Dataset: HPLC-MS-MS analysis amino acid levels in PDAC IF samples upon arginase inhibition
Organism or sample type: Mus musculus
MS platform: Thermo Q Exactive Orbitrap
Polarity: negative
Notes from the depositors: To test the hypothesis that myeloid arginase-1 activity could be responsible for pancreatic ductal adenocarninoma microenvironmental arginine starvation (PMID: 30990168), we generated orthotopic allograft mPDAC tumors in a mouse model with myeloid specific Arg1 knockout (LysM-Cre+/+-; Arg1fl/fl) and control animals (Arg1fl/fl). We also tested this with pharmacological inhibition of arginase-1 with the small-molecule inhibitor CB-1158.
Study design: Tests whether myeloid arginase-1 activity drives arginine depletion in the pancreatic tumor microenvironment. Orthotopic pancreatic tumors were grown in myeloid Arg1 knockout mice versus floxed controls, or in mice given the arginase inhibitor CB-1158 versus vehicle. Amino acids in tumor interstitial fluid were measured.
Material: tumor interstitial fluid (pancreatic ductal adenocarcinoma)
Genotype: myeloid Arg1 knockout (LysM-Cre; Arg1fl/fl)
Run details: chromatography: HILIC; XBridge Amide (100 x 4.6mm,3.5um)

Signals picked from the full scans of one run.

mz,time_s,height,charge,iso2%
140.9862,676,2.2e4,-,-
254.9739,676,2.1e4,-,-
211.9310,676,1.8e4,-,-
180.9411,676,1.6e4,-,-
78.9191,679,1.3e4,-,-
100.9608,681,1.2e4,-,-
278.9286,681,1.2e4,-,-
121.0295,682,5.3e5,-,-
134.8947,682,2.1e5,-,-
136.8916,682,7.2e4,-,-
174.9471,682,4.5e4,-,-
60.0197,682,2.9e4,-,-
285.2706,682,2.0e4,-,-
96.9220,682,1.5e4,-,-
290.9038,682,1.5e4,-,-
118.9994,682,1.2e4,-,-
89.0219,684,2.2e5,-,-
141.0118,684,9.0e4,-,-
61.0203,684,4.4e4,-,-
132.9544,684,2.6e4,-,-
191.1077,684,1.5e4,-,-
215.0150,684,1.4e4,-,-
203.0232,684,1.2e4,-,-
226.9964,685,4.8e5,-,-
176.8434,685,5.2e4,-,-
89.0436,685,5.1e4,-,-
85.9999,685,4.0e4,-,-
254.0153,685,3.7e4,-,-
137.0244,685,2.7e4,-,-
135.9210,685,1.3e4,-,-
142.9986,687,1.5e5,-,-
89.0470,687,1.0e5,-,-
114.9363,687,5.3e4,-,-
178.8434,687,4.1e4,-,-
238.8915,687,2.1e4,-,-
277.1811,687,1.4e4,-,-
132.9546,688,2.7e4,-,-
80.9171,688,1.3e4,-,-
98.9667,690,3.6e5,-,-
121.9996,690,1.4e4,-,-
